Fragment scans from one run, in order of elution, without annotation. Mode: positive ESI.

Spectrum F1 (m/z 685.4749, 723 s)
strong (>30%): 226.950 683.433
medium (5-30%): 158.960 265.956 297.269 325.248 343.014 347.248 352.893 362.929 404.932 419.230 425.899 429.084 430.913 431.334 432.906 437.240 448.077 480.999 481.217 548.838 549.449 552.944 566.887 602.693 617.386 617.464 619.485 621.449 654.453 672.864 681.927 682.348 682.516 682.563

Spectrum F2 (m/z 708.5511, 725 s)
strong (>30%): 439.204 495.265 496.267 551.329 663.453 664.457
medium (5-30%): 226.948 430.900 440.203 497.276 552.327 553.328 607.391 607.452 608.387 609.388 639.394 665.462 705.465
weak (<5%): 147.116 189.168 217.054 295.755 308.107 373.949 377.095 383.143 387.244 398.181 477.884 496.361 504.694 610.412 629.642 690.716

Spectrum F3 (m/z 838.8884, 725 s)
strong (>30%): 226.949 566.891 634.881 702.865
medium (5-30%): 52.916 129.980 133.085 158.963 173.073 174.084 205.087 216.922 227.954 229.002 244.922 244.959 265.989 271.893 294.938 298.964 301.972 304.964 362.925 367.065 370.950 386.117 391.918 401.928 430.913 433.188 498.906 541.390 661.371 686.444 704.874 770.894

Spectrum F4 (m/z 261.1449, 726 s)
strong (>30%): 161.079 181.211 188.987 216.996 219.126 259.075 259.106 259.139

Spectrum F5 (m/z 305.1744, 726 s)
strong (>30%): 100.076 114.942 208.191 248.912 262.240 271.184 290.198 303.104

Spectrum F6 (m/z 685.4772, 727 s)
strong (>30%): 664.457 665.455 683.430

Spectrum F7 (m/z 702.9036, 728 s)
strong (>30%): 226.948 362.926 430.913 495.261 551.323 566.889 663.448
medium (5-30%): 158.963 227.953 235.134 251.126 291.133 298.020 307.118 312.984 362.958 401.968 430.980 431.919 432.910 439.201 459.373 461.311 466.056 498.899 592.348 607.388 620.915 632.939 634.882 637.519 681.641 698.975 699.407 699.496 699.567

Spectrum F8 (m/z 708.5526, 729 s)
strong (>30%): 439.200 495.264 496.266 551.325 663.450 664.453
medium (5-30%): 440.203 497.270 552.328 553.328 607.391 608.393
weak (<5%): 383.138 665.454

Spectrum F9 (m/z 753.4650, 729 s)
strong (>30%): 685.430 686.433
medium (5-30%): 94.060 158.961 226.947 362.917 419.249 424.264 478.778 687.433 688.448 709.381 710.382 711.373 726.444 751.527
weak (<5%): 219.163 257.969 259.121 368.323 368.781 401.960 425.244 497.044 498.913 608.386 665.458 665.566 685.231 693.345 697.345 712.389 751.492

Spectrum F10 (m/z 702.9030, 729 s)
strong (>30%): 158.961 226.949 362.924 430.909 495.265 551.324 663.450
medium (5-30%): 190.079 227.954 251.060 256.297 265.950 294.931 307.114 311.121 377.234 428.888 431.916 432.927 439.134 439.202 440.791 495.323 496.274 498.898 566.887 567.052 607.388 637.504 669.443 669.951 698.985 699.533 700.001 700.504 702.906

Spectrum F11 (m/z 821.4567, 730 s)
strong (>30%): 685.434
medium (5-30%): 156.140 157.079 158.092 162.129 163.121 164.106 164.141 179.035 226.948 239.238 300.054 341.871 363.913 406.201 423.321 430.911 440.937 449.905 451.143 469.922 488.327 498.931 521.307 543.333 554.904 566.884 665.026 684.725 686.436 687.441 771.843 774.539 818.682 819.485 819.591

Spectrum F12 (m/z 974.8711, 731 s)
strong (>30%): 226.950 315.103
medium (5-30%): 66.043 158.965 160.972 229.082 259.984 294.945 299.227 302.188 309.128 310.132 311.181 311.925 314.204 315.181 315.220 315.309 317.100 318.143 362.927 363.932 430.909 441.314 498.901 558.850 634.882 685.432 686.435 702.859 721.352 770.845 774.910 811.517 838.835 892.263

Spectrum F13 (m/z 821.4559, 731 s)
strong (>30%): 685.434 686.433
medium (5-30%): 129.984 157.085 157.167 158.114 158.959 159.087 161.103 162.120 226.952 231.104 253.054 265.966 294.938 320.853 364.931 371.155 418.866 425.335 430.913 488.882 496.849 498.902 507.297 561.393 578.810 589.160 687.433 702.853 705.235 761.681 770.832 817.512 818.497 821.455

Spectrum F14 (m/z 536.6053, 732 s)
strong (>30%): 265.974 284.291 336.801 362.926 453.809 475.287 533.548 534.016 534.228 534.559
medium (5-30%): 102.086 215.870 239.247 268.293 282.040 282.313 284.925 298.236 326.327 336.917 355.930 374.224 401.931 422.470 453.779 459.483 464.523 466.515 469.921 493.551 494.550 533.350 534.835

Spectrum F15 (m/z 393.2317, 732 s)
strong (>30%): 158.958 180.993 189.076 226.948 253.247 259.054 286.196 323.207 354.985 379.766 391.195 391.227

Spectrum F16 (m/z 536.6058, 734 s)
strong (>30%): 128.957 129.984 130.958 137.131 182.900 193.047 197.984 208.887 226.950 254.279 255.292 265.959 271.250 282.322 284.291 326.964 352.404 425.944 428.046 441.282 453.789 464.526 471.785 492.547 508.812 519.140 520.549 532.854 533.336 533.371 534.561
medium (5-30%): 159.801 257.258 291.811 400.392 506.552

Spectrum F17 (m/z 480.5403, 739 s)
strong (>30%): 106.997 164.998 216.051 227.064 228.064 260.242 286.053 415.223 420.432 432.829 441.508 443.505 446.499 452.501 455.547 476.035 476.557 476.717 477.502 478.395 478.466 478.734 478.772

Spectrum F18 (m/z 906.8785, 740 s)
strong (>30%): 227.060 363.096 431.122 635.182 771.223 903.999
medium (5-30%): 146.172 149.169 159.038 229.073 295.078 426.700 470.155 494.488 495.804 499.139 505.475 519.477 520.490 521.496 533.506 548.538 567.170 594.566 606.572 607.589 631.555 635.598 703.199 771.417 839.255 839.737 885.991 888.002 903.891 905.001

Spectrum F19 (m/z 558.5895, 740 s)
strong (>30%): 159.036 227.055 231.032 279.330 295.076 353.069 409.080 423.208 425.340 469.564 481.748 488.653 489.331 493.484 498.494 499.499 499.842 510.795 514.786 540.053 555.561 555.728 555.773 556.581 556.630 556.888

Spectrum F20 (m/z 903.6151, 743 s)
strong (>30%): 226.951 460.221 519.234 520.246 521.247 606.278 634.880 770.848
medium (5-30%): 158.961 219.029 294.940 362.923 421.231 461.226 492.251 494.574 498.887 505.221 515.242 545.265 566.883 581.416 593.270 594.282 607.282 613.220 635.282 703.345 704.350 704.388 774.431 885.555 886.552 887.565 901.587 901.735

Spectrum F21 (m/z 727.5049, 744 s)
strong (>30%): 685.433 686.436
medium (5-30%): 122.096 163.121 226.947 232.906 252.880 263.125 265.959 273.184 294.933 308.218 321.861 339.323 362.181 426.934 430.908 456.830 477.509 522.853 594.993 621.438 642.950 656.353 657.368 679.447 681.144 685.202 687.443 688.440 704.947 723.445 724.475 725.052
weak (<5%): 441.321

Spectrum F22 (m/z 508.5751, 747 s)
strong (>30%): 508.573
medium (5-30%): 226.953 256.265 317.672 371.172 459.218 466.499 505.328 506.521 506.563
weak (<5%): 149.888 155.066 156.072 229.113 257.266 306.227 352.897 369.934 370.987 373.930 374.939 429.265 439.147 439.244 453.291 463.252 470.325 480.509 495.100 502.657 505.296 506.335 506.369

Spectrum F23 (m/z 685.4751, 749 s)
strong (>30%): 683.429
medium (5-30%): 158.964 171.138 226.953 228.948 235.165 265.962 268.001 297.825 310.911 321.175 327.080 342.984 362.919 379.899 403.239 420.886 430.465 430.905 433.317 447.902 469.466 469.919 473.355 479.006 502.888 525.288 529.026 549.117 584.518 592.751 605.892 612.657 620.416 621.432 664.685

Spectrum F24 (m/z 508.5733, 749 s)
strong (>30%): 508.574
medium (5-30%): 143.060 158.964 226.950 250.037 256.258 257.280 257.909 266.885 272.316 273.138 284.291 286.308 300.993 304.975 306.885 349.205 361.110 369.390 371.147 380.213 384.209 406.712 430.907 437.219 438.164 440.149 441.298 442.323 443.232 466.495 504.317 506.298 506.461 506.545 506.864

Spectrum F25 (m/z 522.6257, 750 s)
strong (>30%): 270.314 317.910 480.513 481.511 520.586
medium (5-30%): 96.990 119.980 143.095 158.965 160.105 166.096 171.047 216.915 217.925 226.948 235.130 271.312 282.318 284.299 315.967 340.354 388.855 407.462 430.898 450.045 450.451 454.164 456.836 465.730 468.057 470.808 480.583 482.238 519.292 519.563 520.342

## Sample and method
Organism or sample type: Cyanobacteria
MS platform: maXis
Preparation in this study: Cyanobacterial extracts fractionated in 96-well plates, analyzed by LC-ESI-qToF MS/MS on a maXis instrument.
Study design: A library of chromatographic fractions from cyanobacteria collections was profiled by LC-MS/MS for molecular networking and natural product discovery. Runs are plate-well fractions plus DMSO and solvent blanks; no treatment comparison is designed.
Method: LC-ESI-qToF MS/MS, maXis
Study: Cyanobacteria
MassIVE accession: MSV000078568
